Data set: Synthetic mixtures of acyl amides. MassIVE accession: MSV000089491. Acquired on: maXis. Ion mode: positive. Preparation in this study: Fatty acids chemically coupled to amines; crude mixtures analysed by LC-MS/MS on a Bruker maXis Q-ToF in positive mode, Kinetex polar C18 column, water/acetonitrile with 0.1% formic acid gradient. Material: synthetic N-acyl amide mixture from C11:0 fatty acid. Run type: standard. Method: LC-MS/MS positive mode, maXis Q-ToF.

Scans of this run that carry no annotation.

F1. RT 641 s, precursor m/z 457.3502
457.3501|100, 123.0408|8, 209.0794|6
137.0587|5, 255.1210|4, 181.0828|4
197.0795|4, 237.1130|3, 455.3343|3
121.0622|2, 455.2231|2, 295.1537|2
179.0679|2, 267.1241|2

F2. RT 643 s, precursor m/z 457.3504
457.3503|100, 123.0427|7, 137.0555|4
181.0833|4, 197.0797|4, 267.1206|3
124.0457|3, 237.1100|2, 121.0599|2
209.0822|2, 164.0796|2, 325.1661|2
179.0686|2, 455.3376|2

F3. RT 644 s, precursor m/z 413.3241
413.3240|100, 123.0427|10, 223.0935|7
209.0765|7, 181.0833|5, 195.1022|4
279.1622|4, 251.0883|3, 255.1166|3
217.1035|3, 411.3065|3, 179.0670|3
197.0791|3, 411.1959|3

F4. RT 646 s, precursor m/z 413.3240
413.3247|100, 209.0790|7, 123.0422|5
255.1239|3, 210.0831|3, 181.0848|3
265.1458|2, 411.2393|2, 211.0930|2
207.1028|2, 165.0952|2, 337.1269|2
223.0917|2, 149.0616|2

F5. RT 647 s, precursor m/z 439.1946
123.0422|100, 267.1213|48, 209.0782|44
181.0841|39, 197.0781|35, 437.2224|33
137.0556|32, 177.0912|26, 121.0598|25
193.0858|25, 251.1262|25, 235.1298|23
163.0719|22, 183.0653|22

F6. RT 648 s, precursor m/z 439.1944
123.0434|100, 121.0629|81, 209.0793|76
193.0846|76, 179.0671|66, 251.1273|66
437.2232|60, 137.0570|59, 249.1088|52
181.0859|51, 237.1116|51, 195.1019|40
163.0736|32, 177.0882|32

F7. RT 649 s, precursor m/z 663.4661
663.4653|100, 123.0415|8, 235.1327|5
661.4445|4, 195.1015|3, 197.0804|3
137.0588|3, 209.0803|3, 379.2058|3
277.1813|3, 661.5273|2, 365.1957|2
179.1024|2, 237.1111|2

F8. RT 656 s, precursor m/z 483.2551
481.4269|100, 123.0417|69, 181.0829|62
237.1099|61, 483.2572|46, 481.2555|38
177.0870|35, 235.1333|33, 295.1499|33
195.0988|32, 193.0845|31, 253.1422|28
265.1027|28, 179.0678|27

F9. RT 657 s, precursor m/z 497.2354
123.0413|100, 237.1110|80, 181.0849|65
495.2546|41, 209.0797|40, 497.2370|39
165.0513|36, 137.0590|36, 251.0914|35
191.0678|32, 193.0834|31, 223.0932|31
295.1510|30, 177.0906|28

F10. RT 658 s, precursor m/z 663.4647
663.4647|100, 123.0417|5, 197.0788|5
193.0838|4, 661.4243|4, 181.0827|3
137.0576|2, 661.3184|2, 153.0553|2
195.0992|2, 329.1606|2, 323.1435|2
237.1088|2, 351.1422|2

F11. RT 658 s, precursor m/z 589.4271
589.4298|100, 123.0410|6, 587.4647|4
197.0780|4, 587.4966|4, 179.0663|3
587.4286|3, 193.0861|3, 323.1443|3
181.0834|2, 251.1268|2, 211.0927|2
309.1724|2, 237.1123|2

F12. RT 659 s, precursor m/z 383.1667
123.0417|100, 209.0782|67, 181.0835|50
381.1895|47, 193.0834|46, 223.0938|42
237.1102|39, 255.1154|37, 179.0656|37
137.0577|35, 121.0625|34, 163.0757|31
267.1229|26, 195.0977|25

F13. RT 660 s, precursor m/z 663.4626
663.4617|100, 661.4402|6, 209.0785|4
197.0800|3, 123.0406|3, 661.3463|3
195.0989|3, 323.1483|3, 137.0567|2
205.0821|2, 211.0955|2, 309.1596|2
179.0681|2, 193.0809|2

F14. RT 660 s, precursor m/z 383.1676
123.0409|100, 209.0778|72, 237.1104|48
255.1187|47, 223.0938|44, 181.0825|43
197.0776|43, 381.1914|43, 137.0562|40
323.1433|32, 179.0690|31, 381.1607|31
121.0626|30, 251.0900|28

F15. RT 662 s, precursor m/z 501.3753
501.3766|100, 123.0415|5, 195.1001|5
181.0838|5, 237.1080|4, 209.0810|3
179.1056|3, 137.0579|3, 235.1296|3
179.0670|2, 223.0969|2, 197.0796|2
267.1201|2, 191.0692|2

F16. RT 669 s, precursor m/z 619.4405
619.4401|100, 617.4271|3, 197.0792|2
295.1551|2, 329.1614|2, 123.0410|2
617.3094|2, 181.0823|2, 195.0991|1
325.1646|1, 333.2062|1, 193.0873|1
617.5142|1, 205.0833|1

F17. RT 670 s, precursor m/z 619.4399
619.4402|100, 123.0423|4, 617.4432|3
329.1581|3, 540.0079|2, 137.0569|2
179.0670|2, 393.9698|2, 197.0804|2
153.0547|2, 617.5260|2, 237.1120|1
313.1619|1, 616.5295|1

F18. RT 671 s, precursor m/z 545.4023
545.4033|100, 123.0419|5, 543.4000|3
543.4413|2, 543.3188|2, 223.0920|2
195.0984|2, 197.0776|2, 543.3666|2
181.0820|1, 329.1628|1, 487.3777|1
543.2615|1, 163.0750|1

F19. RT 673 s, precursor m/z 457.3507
457.3517|100, 123.0420|7, 209.0792|6
181.0834|5, 137.0594|4, 325.1647|4
237.1093|3, 197.0781|3, 121.0629|3
455.3343|3, 251.1335|2, 455.2549|2
455.2216|2, 255.1181|2

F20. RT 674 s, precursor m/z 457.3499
457.3499|100, 123.0411|6, 181.0831|3
209.0770|3, 267.1198|3, 193.0853|3
455.3309|2, 137.0559|2, 255.1194|2
269.1345|2, 197.0798|2, 183.0613|2
195.0960|2, 237.1075|2

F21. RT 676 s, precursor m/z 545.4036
545.4031|100, 197.0811|3, 237.1102|2
123.0422|2, 209.0789|2, 543.3758|2
543.3081|2, 181.0864|2, 221.1185|2
329.1660|2, 223.0944|2, 543.4551|1
251.1261|1, 305.1341|1

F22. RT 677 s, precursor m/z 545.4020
545.4023|100, 123.0428|5, 209.0796|4
267.1201|2, 543.4443|2, 193.0834|2
237.1130|2, 235.1335|2, 543.3905|2
543.2839|2, 197.0747|1, 251.1237|1
181.0818|1, 179.0669|1

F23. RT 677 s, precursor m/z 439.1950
209.0784|100, 123.0402|78, 437.2182|74
193.0836|66, 121.0624|64, 197.0776|56
137.0586|52, 267.1177|52, 251.1254|44
165.0502|38, 237.1072|36, 309.1345|36
219.1031|34, 379.1813|33

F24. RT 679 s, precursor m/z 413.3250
413.3252|100, 209.0794|7, 181.0829|4
205.0865|3, 283.1182|3, 223.0927|3
197.0810|3, 123.0426|3, 255.1240|3
193.0867|3, 183.0644|2, 217.1091|2
411.1774|2, 179.1031|2

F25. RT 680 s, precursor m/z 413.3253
413.3250|100, 123.0428|9, 223.0970|7
209.0790|6, 121.0655|5, 179.0680|3
411.3056|3, 283.1130|3, 137.0601|3
225.0721|3, 411.2026|3, 281.1408|2
411.2343|2, 163.0741|2

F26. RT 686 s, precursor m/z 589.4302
589.4286|100, 123.0432|6, 587.5087|5
587.5433|5, 195.1019|4, 209.0762|4
587.4123|3, 255.1201|3, 193.0841|3
137.0587|2, 281.1346|2, 165.0586|2
587.3018|2, 163.0734|2

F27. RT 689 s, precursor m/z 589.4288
589.4302|100, 587.5010|3, 587.4103|3
123.0410|3, 197.0793|3, 211.0952|3
587.4626|3, 209.0795|2, 255.1185|2
237.1100|2, 587.5392|2, 137.0575|2
587.2996|2, 181.0849|2

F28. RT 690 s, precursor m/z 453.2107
209.0788|100, 123.0428|76, 181.0849|64
237.1092|54, 267.1201|53, 137.0557|51
453.2078|50, 293.1347|40, 251.0882|38
451.2641|37, 263.1347|36, 295.1520|35
124.0478|33, 179.0660|33

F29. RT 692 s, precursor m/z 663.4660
663.4637|100, 661.4467|4, 193.0844|3
137.0580|3, 123.0408|3, 239.0872|3
661.5307|2, 179.0696|2, 660.5889|2
323.1462|2, 177.0957|2, 211.0970|2
291.1536|2, 329.1625|2

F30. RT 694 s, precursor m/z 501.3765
501.3766|100, 123.0429|7, 181.0845|3
209.0759|3, 197.0783|3, 239.0898|3
499.3701|3, 137.0602|3, 295.1472|3
237.1093|2, 195.1057|2, 267.1200|2
235.1323|2, 309.1689|2

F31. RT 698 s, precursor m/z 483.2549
123.0420|100, 237.1105|94, 181.0843|72
481.2454|51, 207.1003|45, 197.0816|43
235.1316|39, 351.1728|37, 124.0456|35
251.1263|32, 209.0807|30, 179.0687|29
121.0614|28, 251.0955|26

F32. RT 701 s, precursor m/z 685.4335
685.4334|100, 683.6282|1, 123.0416|1

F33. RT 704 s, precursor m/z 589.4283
589.4291|100, 123.0420|4, 137.0582|3
237.1097|3, 181.0844|3, 587.4626|3
197.0773|2, 177.0882|2, 587.2978|2
235.1315|2, 311.1433|2, 587.5092|2
329.1657|2, 587.4207|2

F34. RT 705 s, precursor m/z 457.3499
457.3488|100, 181.0802|4, 237.1126|4
137.0570|4, 251.1272|4, 123.0416|3
225.0713|3, 253.1027|3, 267.1189|3
295.1520|3, 255.1220|2, 325.1604|2
209.0751|2, 309.1314|2

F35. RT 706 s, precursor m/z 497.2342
209.0779|100, 237.1091|97, 123.0414|87
181.0844|60, 307.1473|54, 137.0592|52
295.1513|49, 179.0681|48, 221.1158|44
495.2620|43, 197.0793|42, 179.1031|41
164.0823|36, 121.0598|35

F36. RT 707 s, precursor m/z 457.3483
457.3491|100, 123.0416|8, 267.1222|4
137.0581|3, 237.1063|3, 209.0782|3
193.0833|2, 164.0794|2, 255.1229|2
197.0779|2, 295.1516|2, 207.1012|2
183.0609|2, 325.1593|2

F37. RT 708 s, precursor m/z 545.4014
545.4016|100, 197.0797|2, 123.0401|2
181.0852|2, 543.4438|2, 195.0985|2
543.3953|2, 211.0946|2, 349.1816|2
255.1262|1, 251.1271|1, 223.0938|1
209.0822|1, 137.0570|1

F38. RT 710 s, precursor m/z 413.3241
413.3237|100, 209.0807|6, 123.0417|5
223.0961|5, 237.1140|5, 197.0796|3
221.1180|3, 267.1190|3, 137.0573|3
181.0817|3, 251.0886|2, 138.0677|2
251.1281|2, 411.3141|2

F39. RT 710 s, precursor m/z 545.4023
545.4024|100, 543.3901|3, 123.0431|3
195.0991|3, 237.1102|2, 183.0641|2
293.1727|2, 181.0845|2, 197.0798|2
209.0812|2, 543.4339|2, 543.3096|2
211.0938|2, 279.1550|1

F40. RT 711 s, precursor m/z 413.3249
413.3242|100, 123.0413|5, 255.1210|4
411.2340|4, 223.0945|4, 209.0814|3
217.1055|3, 183.0604|3, 224.0997|3
211.0915|2, 283.1168|2, 295.1495|2
179.0710|2, 121.0626|2

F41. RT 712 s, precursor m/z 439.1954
123.0430|100, 209.0796|65, 137.0582|55
195.0987|49, 181.0820|44, 221.1178|42
251.1268|37, 249.1059|37, 179.0690|35
309.1670|33, 267.1238|32, 121.0645|31
251.0872|30, 193.0821|30

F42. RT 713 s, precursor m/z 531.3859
531.3866|100, 123.0410|3, 529.4299|2
193.0827|2, 267.1234|1, 529.3499|1
197.0771|1, 137.0566|1, 181.0792|1
209.0801|1, 237.1133|1, 191.0304|1
164.0811|1, 261.1123|1

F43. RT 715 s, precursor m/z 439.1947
123.0413|100, 193.0839|88, 137.0571|59
121.0625|54, 251.1318|53, 237.1113|50
209.0756|44, 181.0850|43, 253.1433|37
267.1189|34, 439.1946|34, 179.1062|31
253.1064|31, 207.0993|31

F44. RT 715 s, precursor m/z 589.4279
589.4265|100, 181.0831|4, 197.0777|3
329.1602|3, 587.4667|3, 587.4297|3
221.1130|2, 137.0562|2, 283.1133|2
587.3940|2, 237.1090|2, 209.0809|2
281.1752|2, 587.3284|2

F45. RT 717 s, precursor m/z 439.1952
123.0424|100, 137.0579|79, 209.0780|76
237.1089|75, 181.0862|69, 193.0845|56
437.2157|54, 249.1058|50, 251.1239|48
177.0886|48, 251.0896|47, 439.1909|44
163.0731|43, 293.1366|43

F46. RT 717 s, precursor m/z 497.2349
209.0795|100, 181.0822|96, 123.0408|80
195.0995|53, 251.1239|46, 193.0821|42
293.1350|41, 221.1173|39, 279.1215|37
237.1080|36, 495.2611|35, 197.0768|33
497.2365|32, 295.1499|28

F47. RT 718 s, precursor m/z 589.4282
589.4283|100, 587.4667|4, 123.0414|3
587.4109|3, 239.0883|2, 195.1009|2
197.0790|2, 255.1194|2, 323.1552|2
137.0588|2, 210.0845|2, 282.1367|2
193.0829|1, 121.0608|1

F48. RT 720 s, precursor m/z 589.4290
589.4283|100, 123.0413|4, 255.1180|3
137.0580|3, 587.4091|3, 209.0789|2
197.0773|2, 195.0972|2, 237.1109|2
181.0848|2, 587.4926|2, 587.4537|2
587.3492|2, 293.1342|2

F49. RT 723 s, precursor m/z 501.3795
501.3790|100, 123.0424|5, 195.1007|3
137.0600|3, 179.0686|3, 499.3698|3
239.0901|2, 211.0931|2, 181.0838|2
255.1237|2, 193.0876|2, 295.1519|2
251.1277|2, 499.2846|2

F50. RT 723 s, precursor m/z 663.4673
663.4695|100, 181.0836|4, 305.1399|3
661.3983|3, 137.0577|3, 211.0961|3
253.1394|2, 277.1460|2, 209.0781|2
235.0946|2, 307.1510|2, 385.1818|2
661.3469|2, 365.1877|2

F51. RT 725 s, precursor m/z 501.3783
501.3783|100, 123.0420|6, 137.0594|4
209.0805|3, 197.0801|3, 195.1014|3
181.0839|3, 237.1105|3, 369.1933|2
295.1487|2, 223.0966|2, 253.1061|2
499.2588|2, 240.1290|1

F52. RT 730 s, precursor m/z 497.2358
237.1118|100, 123.0440|78, 137.0578|70
495.2526|68, 181.0860|64, 209.0786|63
251.1257|58, 253.1049|54, 235.1303|49
267.1219|46, 195.1004|44, 163.0737|43
197.0777|41, 179.0713|38

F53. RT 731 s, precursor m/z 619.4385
619.4390|100, 123.0428|4, 617.4252|4
181.0828|3, 540.0013|3, 329.1566|2
617.4919|2, 235.0942|2, 617.2923|2
137.0544|2, 559.4322|2, 271.1094|2
265.1095|2, 197.0801|2

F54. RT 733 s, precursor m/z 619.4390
619.4388|100, 197.0801|3, 123.0411|2
193.0835|2, 540.0103|2, 617.3382|2
617.4265|2, 181.0813|2, 223.0955|2
277.1450|2, 267.1182|2, 313.1637|1
321.1692|1, 323.1400|1
